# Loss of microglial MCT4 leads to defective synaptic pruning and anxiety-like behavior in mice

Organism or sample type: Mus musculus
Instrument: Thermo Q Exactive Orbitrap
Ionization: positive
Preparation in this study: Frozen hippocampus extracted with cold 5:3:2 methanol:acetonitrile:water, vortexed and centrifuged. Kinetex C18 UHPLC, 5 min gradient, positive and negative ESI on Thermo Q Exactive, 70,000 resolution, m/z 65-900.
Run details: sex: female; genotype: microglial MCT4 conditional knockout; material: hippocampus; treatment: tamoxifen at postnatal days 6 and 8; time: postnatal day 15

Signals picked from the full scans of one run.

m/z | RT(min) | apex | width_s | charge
120.015 | 4.19 | 5.1e4 | 4 | -
97.040 | 4.19 | 4.5e4 | 7 | -
80.988 | 4.19 | 4.3e4 | 2 | -
154.985 | 4.19 | 2.7e5 | 2 | -
144.102 | 4.19 | 3.2e4 | 3 | -
94.547 | 4.20 | 1.1e5 | 10 | -
100.051 | 4.21 | 3.6e4 | 3 | -
111.538 | 4.21 | 9.1e4 | 6 | -
172.018 | 4.21 | 5.5e4 | 8 | -
105.954 | 4.21 | 3.7e4 | 2 | -
156.966 | 4.22 | 2.4e5 | 18 | -
210.933 | 4.22 | 8.6e4 | 18 | -
141.051 | 4.22 | 6.1e4 | 14 | -
83.038 | 4.22 | 4.1e4 | 3 | -
83.536 | 4.22 | 4.0e4 | 1 | -
159.965 | 4.22 | 9.5e4 | 15 | -
211.132 | 4.23 | 5.5e4 | 5 | -
169.008 | 4.23 | 5.4e4 | 7 | -
100.014 | 4.23 | 4.3e4 | 2 | -
97.076 | 4.24 | 5.8e4 | 4 | -
318.887 | 4.24 | 4.3e4 | 3 | -
72.937 | 4.24 | 2.5e5 | 5 | -
139.999 | 4.24 | 5.4e4 | 6 | -
173.960 | 4.24 | 3.4e4 | 4 | -
154.984 | 4.25 | 2.8e5 | 6 | -
96.961 | 4.25 | 2.3e5 | 13 | -
276.897 | 4.25 | 1.8e5 | 18 | -
113.960 | 4.25 | 1.3e5 | 8 | -
124.040 | 4.25 | 6.9e4 | 30 | -
188.979 | 4.25 | 4.8e4 | 4 | -
261.917 | 4.25 | 4.6e4 | 33 | -
139.024 | 4.25 | 4.3e4 | 2 | -
222.504 | 4.25 | 4.2e4 | 6 | -
70.065 | 4.25 | 4.1e4 | 2 | -
238.952 | 4.25 | 3.8e4 | 2 | -
138.991 | 4.25 | 9.9e4 | 2 | -
235.960 | 4.25 | 8.3e4 | 18 | -
316.914 | 4.25 | 5.5e4 | 13 | -
326.920 | 4.25 | 5.1e4 | 8 | -
251.959 | 4.25 | 4.6e4 | 3 | -
142.991 | 4.25 | 3.4e4 | 4 | -
209.946 | 4.26 | 1.8e5 | 3 | -
182.977 | 4.26 | 1.2e5 | 11 | -
180.471 | 4.26 | 6.9e4 | 7 | -
126.537 | 4.26 | 6.0e4 | 6 | -
124.041 | 4.26 | 5.7e4 | 7 | -
135.003 | 4.26 | 5.5e4 | 7 | -
130.050 | 4.26 | 4.3e4 | 10 | -
122.096 | 4.26 | 4.0e4 | 4 | -
82.014 | 4.26 | 3.8e4 | 5 | -
121.101 | 4.26 | 3.7e4 | 5 | -
153.033 | 4.26 | 3.2e4 | 5 | -
110.017 | 4.27 | 3.9e5 | 9 | -
72.081 | 4.27 | 3.2e5 | 15 | -
154.985 | 4.27 | 2.4e5 | 4 | -
204.967 | 4.27 | 1.3e5 | 22 | -
193.974 | 4.27 | 1.2e5 | 3 | -
182.977 | 4.27 | 1.0e5 | 18 | -
104.107 | 4.27 | 6.1e4 | 2 | -
230.983 | 4.27 | 6.0e4 | 3 | -
307.083 | 4.27 | 4.8e4 | 3 | -
117.982 | 4.27 | 4.7e4 | 4 | -
132.066 | 4.27 | 4.0e4 | 3 | -
86.097 | 4.27 | 3.8e4 | 2 | -
113.007 | 4.27 | 8.1e4 | 9 | -
115.017 | 4.27 | 5.1e4 | 4 | -
168.920 | 4.27 | 4.7e4 | 3 | -
139.112 | 4.27 | 3.6e4 | 2 | -
68.993 | 4.28 | 4.7e5 | 2 | -
133.975 | 4.28 | 1.0e5 | 7 | -
294.000 | 4.28 | 4.5e4 | 2 | -
169.009 | 4.28 | 3.9e4 | 8 | -
113.968 | 4.28 | 9.9e4 | 7 | -
153.128 | 4.28 | 4.3e4 | 27 | -
110.017 | 4.29 | 2.7e5 | 7 | -
143.082 | 4.29 | 4.3e4 | 12 | -
155.002 | 4.30 | 5.4e4 | 15 | -
119.957 | 4.30 | 4.0e4 | 2 | -
113.968 | 4.30 | 1.3e5 | 6 | -
291.907 | 4.30 | 4.2e4 | 4 | -
235.031 | 4.30 | 3.5e4 | 2 | -
137.096 | 4.30 | 3.4e4 | 2 | -
155.003 | 4.30 | 3.3e4 | 3 | -
68.993 | 4.31 | 4.0e5 | 4 | -
187.127 | 4.31 | 7.0e4 | 5 | -
120.015 | 4.31 | 4.5e4 | 3 | -
536.165 | 4.31 | 4.5e4 | 6 | -
70.065 | 4.31 | 4.4e4 | 10 | -
174.977 | 4.31 | 4.2e4 | 22 | -
141.994 | 4.31 | 3.5e4 | 4 | -
172.997 | 4.32 | 5.6e4 | 6 | -
195.138 | 4.32 | 4.1e4 | 37 | -
167.107 | 4.33 | 3.9e4 | 9 | -
100.112 | 4.33 | 3.8e4 | 2 | -
104.107 | 4.33 | 3.6e4 | 3 | -
132.066 | 4.34 | 3.5e4 | 4 | -
191.978 | 4.34 | 3.1e4 | 2 | -
112.956 | 4.34 | 4.7e4 | 3 | -
141.953 | 4.34 | 4.0e4 | 3 | -
154.984 | 4.35 | 1.8e5 | 6 | -
159.965 | 4.35 | 6.1e4 | 1 | -
100.039 | 4.35 | 3.8e4 | 4 | -
257.967 | 4.35 | 3.7e4 | 3 | -
118.032 | 4.35 | 4.4e4 | 17 | -
318.908 | 4.35 | 2.6e4 | 3 | -
186.118 | 4.36 | 3.8e4 | 6 | -
161.050 | 4.36 | 3.5e4 | 4 | -
122.019 | 4.37 | 4.0e4 | 3 | -
117.982 | 4.37 | 3.8e4 | 3 | -
131.969 | 4.37 | 3.6e4 | 3 | -
99.015 | 4.37 | 3.4e4 | 6 | -
106.992 | 4.37 | 3.1e4 | 3 | -
110.016 | 4.38 | 2.2e5 | 8 | -
182.996 | 4.38 | 3.9e4 | 9 | -
225.996 | 4.38 | 3.8e4 | 1 | -
72.009 | 4.38 | 4.5e4 | 4 | -
127.112 | 4.39 | 3.2e4 | 5 | -
112.021 | 4.39 | 5.1e4 | 4 | -
89.002 | 4.39 | 3.8e4 | 2 | -
121.101 | 4.39 | 2.9e4 | 2 | -
107.950 | 4.40 | 3.9e4 | 3 | -
157.029 | 4.40 | 3.7e4 | 5 | -
120.015 | 4.40 | 3.4e4 | 4 | -
149.024 | 4.41 | 4.1e4 | 38 | -
110.017 | 4.41 | 1.9e5 | 5 | -
225.996 | 4.41 | 5.2e4 | 3 | -
222.504 | 4.41 | 4.1e4 | 13 | -
417.846 | 4.41 | 3.5e4 | 3 | -
68.993 | 4.42 | 3.3e5 | 15 | -
131.011 | 4.42 | 3.9e4 | 6 | -
112.956 | 4.42 | 3.5e4 | 8 | -
87.092 | 4.42 | 3.3e4 | 2 | -
173.117 | 4.42 | 3.5e4 | 6 | -
129.066 | 4.42 | 3.4e4 | 6 | -
536.165 | 4.42 | 3.3e4 | 4 | -
136.076 | 4.42 | 3.2e4 | 6 | -
282.905 | 4.42 | 2.9e4 | 2 | -
112.520 | 4.43 | 5.8e4 | 6 | -
141.965 | 4.43 | 3.4e4 | 4 | -
445.120 | 4.43 | 3.1e4 | 5 | -
109.065 | 4.43 | 3.0e4 | 3 | -
128.046 | 4.43 | 2.9e4 | 5 | -
112.510 | 4.43 | 3.5e4 | 7 | -
129.091 | 4.43 | 3.4e4 | 9 | -
113.960 | 4.44 | 1.4e5 | 9 | -
154.985 | 4.44 | 1.0e5 | 2 | -
97.065 | 4.44 | 4.2e4 | 10 | -
141.953 | 4.44 | 3.8e4 | 5 | -
131.969 | 4.44 | 3.3e4 | 4 | -
98.509 | 4.44 | 1.3e5 | 3 | -
184.485 | 4.44 | 4.0e4 | 3 | -
100.051 | 4.44 | 3.6e4 | 6 | -
241.216 | 4.44 | 3.3e4 | 7 | -
111.023 | 4.45 | 7.7e4 | 5 | -
142.991 | 4.45 | 2.9e4 | 3 | -
199.169 | 4.46 | 2.7e4 | 3 | -
93.024 | 4.47 | 3.4e4 | 3 | -
159.966 | 4.47 | 6.1e4 | 4 | -
97.040 | 4.47 | 3.7e4 | 8 | -
143.107 | 4.47 | 3.3e4 | 12 | -
350.058 | 4.47 | 3.2e4 | 4 | -
291.907 | 4.47 | 3.2e4 | 2 | -
181.084 | 4.47 | 3.1e4 | 6 | -
140.992 | 4.47 | 3.0e4 | 3 | -
82.014 | 4.47 | 2.8e4 | 2 | -
91.029 | 4.47 | 2.4e4 | 2 | -
133.975 | 4.48 | 1.2e5 | 8 | -
100.029 | 4.48 | 4.9e4 | 10 | -
141.953 | 4.48 | 4.7e4 | 3 | -
131.979 | 4.48 | 4.4e4 | 4 | -
141.964 | 4.48 | 4.1e4 | 7 | -
173.079 | 4.48 | 3.7e4 | 17 | -
199.076 | 4.48 | 3.2e4 | 3 | -
190.979 | 4.48 | 2.9e4 | 2 | -
127.982 | 4.48 | 2.8e4 | 2 | -
323.888 | 4.48 | 4.1e4 | 23 | -
94.521 | 4.48 | 3.4e4 | 4 | -
111.081 | 4.48 | 3.1e4 | 6 | -
157.123 | 4.48 | 3.1e4 | 11 | -
417.846 | 4.48 | 2.9e4 | 2 | -
133.927 | 4.48 | 2.8e4 | 2 | -
316.914 | 4.48 | 2.5e4 | 4 | -
183.986 | 4.50 | 1.1e5 | 7 | -
138.055 | 4.50 | 3.1e4 | 3 | -
197.154 | 4.50 | 3.0e4 | 9 | -
227.128 | 4.50 | 2.4e4 | 2 | -
133.975 | 4.50 | 8.5e4 | 2 | -
87.092 | 4.50 | 3.6e4 | 3 | -
142.027 | 4.50 | 3.4e4 | 5 | -
120.966 | 4.50 | 3.2e4 | 3 | -
213.185 | 4.50 | 3.0e4 | 2 | -
225.996 | 4.51 | 4.0e4 | 9 | -
131.082 | 4.51 | 3.8e4 | 8 | -
212.001 | 4.51 | 3.2e4 | 1 | -
112.520 | 4.52 | 4.4e4 | 5 | -
128.971 | 4.52 | 2.8e4 | 2 | -
94.521 | 4.52 | 4.3e4 | 2 | -
129.959 | 4.52 | 2.9e4 | 4 | -
74.975 | 4.52 | 2.8e4 | 2 | -
100.529 | 4.52 | 2.6e4 | 3 | -
